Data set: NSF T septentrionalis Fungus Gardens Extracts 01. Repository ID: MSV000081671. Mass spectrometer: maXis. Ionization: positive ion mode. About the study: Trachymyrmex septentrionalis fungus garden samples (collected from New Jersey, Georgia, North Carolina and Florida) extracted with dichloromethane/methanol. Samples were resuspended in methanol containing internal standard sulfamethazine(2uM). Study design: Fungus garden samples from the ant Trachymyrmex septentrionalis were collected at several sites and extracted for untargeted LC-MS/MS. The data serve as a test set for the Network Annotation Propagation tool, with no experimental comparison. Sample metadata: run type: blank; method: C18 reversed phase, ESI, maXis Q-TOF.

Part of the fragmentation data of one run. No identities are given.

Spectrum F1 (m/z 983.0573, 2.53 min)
922.0178[100] 944.0161[21] 658.9917[20] 923.0128[20] 614.8935[18] 193.0530[15] 326.2314[14] 760.0572[14] 694.8069[14] 760.9622[14] 945.9467[14] 733.0355[13] 696.8258[13] 775.0496[13] 236.1479[13] 832.7661[12] 603.9074[12] 664.8780[12] 965.9531[11] 813.9741[11] 414.9062[11] 922.2850[11] 603.1936[10] 640.9058[10] 709.9822[10] 721.1595[10] 498.8945[10] 690.6423[10] 851.8951[10] 604.9354[9] 751.9491[9] 680.9366[8] 553.2658[8] 612.9721[8] 750.8738[8] 844.8369[8]

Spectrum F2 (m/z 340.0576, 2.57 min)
340.0562[100] 225.0432[19] 212.0104[10] 197.0455[9] 248.1576[6] 182.9483[6] 287.1841[5] 257.2396[4] 332.2098[4] 325.2835[4] 180.9967[4] 178.1668[4] 338.2368[4] 270.9625[4] 271.0858[3] 320.2024[3]

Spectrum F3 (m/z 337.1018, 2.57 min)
199.1455[100] 196.0886[87] 247.1099[79] 293.2181[73] 247.0887[69] 266.9529[68] 335.1519[68] 233.1537[66] 279.2768[63] 264.1269[62] 286.1526[58] 211.0621[55] 311.2461[55] 331.2002[55] 294.1817[34]

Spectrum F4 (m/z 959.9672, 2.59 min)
957.9891[100] 916.9200[8] 720.7927[8] 654.9166[8] 569.0549[8] 709.9742[7] 888.9342[7] 575.7554[7] 581.0540[7] 958.0616[7] 607.1616[6] 680.9169[6] 652.9144[6] 756.2453[6] 695.0161[5] 744.9695[5] 915.9589[5] 774.8938[5] 797.1386[5] 399.0142[5] 588.9954[5] 693.0623[5] 612.7129[4] 843.1522[4] 517.7171[4] 538.9717[4] 572.8177[4] 728.8936[4] 772.8247[4] 894.3256[4] 723.1296[4] 720.8622[3] 915.9250[3]

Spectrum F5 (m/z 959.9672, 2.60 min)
957.9858[100] 287.1814[11] 922.2944[10] 458.9618[9] 831.8920[9] 293.0277[9] 621.9982[9] 749.0312[9] 596.7840[9] 915.9365[8] 902.0173[8] 819.1486[8] 851.5942[8] 603.7793[8] 772.8849[7] 628.6671[7] 716.8758[7] 254.0790[7] 756.8822[7] 842.1567[6] 578.8130[6] 959.9618[6] 718.6505[6] 711.7526[6] 560.8584[6] 591.0572[6] 531.8832[6] 732.9948[5] 681.7603[5] 714.9391[5] 744.8781[5] 536.8293[5] 740.9681[5] 500.1872[5] 550.9854[5] 905.0468[5]

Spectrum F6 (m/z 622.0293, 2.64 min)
622.0311[100] 540.0056[30] 368.8462[9] 395.9645[9] 558.0297[7] 217.0810[7] 477.9857[7] 540.9949[7] 227.9271[6] 409.1607[6] 420.1592[6] 371.9614[6] 572.1725[6] 416.0615[5] 594.0732[5] 515.1517[5] 230.0813[5] 406.9309[5] 534.9597[5] 418.9235[5] 428.9536[5] 526.1319[5] 270.9160[5] 298.8438[5] 279.0301[4] 416.1579[4] 527.0795[4] 396.9753[4] 456.0100[4] 303.0598[4] 539.2542[4] 538.2397[4] 325.0555[3] 287.9579[3]

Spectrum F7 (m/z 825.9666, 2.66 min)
825.9703[100] 783.9172[13] 481.9619[8] 535.0689[7] 175.0743[6] 619.3504[6] 580.8099[5] 424.8672[5] 784.9268[5] 583.9389[5] 765.0028[5] 220.1298[5] 513.1486[5] 567.8111[5] 689.9966[5] 446.9579[5] 474.8475[4] 641.1251[4] 557.0837[4] 802.7700[4] 822.0103[4] 420.9976[4] 537.8417[4] 577.0305[4] 639.1653[4] 824.0947[4] 398.8126[4] 554.0490[4] 453.0049[4] 662.9725[3] 692.1967[3] 772.9869[3] 539.9267[3] 823.0120[3] 437.0152[3] 698.7547[3]

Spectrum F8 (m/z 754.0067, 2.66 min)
711.9545[100] 713.9589[30] 712.9609[15] 488.8574[7] 599.9395[7] 581.9712[7] 573.2366[6] 367.0739[6] 331.2173[5] 564.9122[5] 604.8373[5] 637.2765[5] 712.6339[5] 486.2086[5] 715.0140[5] 498.0461[5] 333.1599[5] 703.5131[5] 579.9328[5] 709.9938[5] 713.1470[5] 595.0783[5] 274.9505[4] 414.9789[4] 669.9086[4] 590.9897[4] 609.1896[4] 453.0384[4] 427.8908[4] 694.9391[4] 611.9265[4] 526.7958[4] 538.3655[4] 461.0888[4] 714.9463[4] 540.8566[3]

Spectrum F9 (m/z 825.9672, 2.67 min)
825.9689[100] 783.9178[9] 821.9993[9] 791.3958[5] 681.1202[5] 603.0240[5] 330.9529[5] 622.9307[5] 671.0376[5] 695.2040[5] 752.0806[4] 571.8851[4] 464.1069[4] 443.0499[4] 488.3204[3] 578.1461[3] 627.0139[3] 457.9560[3] 392.2931[3] 421.9594[3] 785.9291[3] 600.9598[3] 648.2773[3] 460.9758[3] 639.8721[3] 138.8582[3] 428.2981[3] 685.1616[3] 689.9823[2] 609.2761[2] 646.8983[2] 501.0010[2]

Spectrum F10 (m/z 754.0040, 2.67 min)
711.9554[100] 713.9638[27] 712.9529[19] 714.9395[8] 605.4117[7] 685.0388[6] 670.5827[6] 567.0288[6] 363.8868[5] 360.0384[5] 547.9075[5] 319.9312[5] 612.7520[5] 700.4650[5] 390.8334[5] 517.9238[5] 595.1879[5] 467.9271[4] 524.9836[4] 344.9227[4] 411.1893[4] 487.9250[4] 649.1841[4] 675.8527[4] 410.9009[4] 466.0151[4] 536.8169[4] 414.7952[3] 391.0540[3] 469.7287[3]

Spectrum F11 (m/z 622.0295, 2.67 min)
622.0278[100] 540.0126[16] 366.0476[10] 413.9822[10] 399.9924[9] 328.0049[8] 528.2834[7] 602.9240[7] 415.9941[7] 419.0230[7] 341.2067[7] 299.0552[7] 543.3694[6] 477.9917[6] 395.1800[6] 558.0244[6] 574.1359[6] 202.9725[5] 225.0393[5] 467.0483[5] 476.7813[5] 479.0887[5] 291.9462[5] 388.8995[5] 298.8951[4] 413.2581[4] 470.7782[4] 424.0474[4] 463.7356[4] 482.9924[3] 406.9866[3]

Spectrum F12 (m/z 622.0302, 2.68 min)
622.0247[100] 540.0035[40] 441.0734[10] 369.0456[9] 376.9437[9] 317.1184[8] 242.9249[8] 328.9875[8] 369.3743[8] 393.9717[8] 374.9224[8] 414.9755[8] 582.9610[8] 271.0587[8] 327.2740[7] 331.2144[7] 378.9783[7] 433.1360[7] 428.0001[7] 267.9420[7] 282.9406[7] 281.0475[7] 421.8994[7] 325.2624[7] 496.9337[7] 364.9781[7] 405.0143[6] 314.8235[6] 578.9534[6] 325.1360[6] 460.9724[6] 291.9589[6] 383.0812[6] 377.0455[5] 508.9981[5] 527.9766[5]
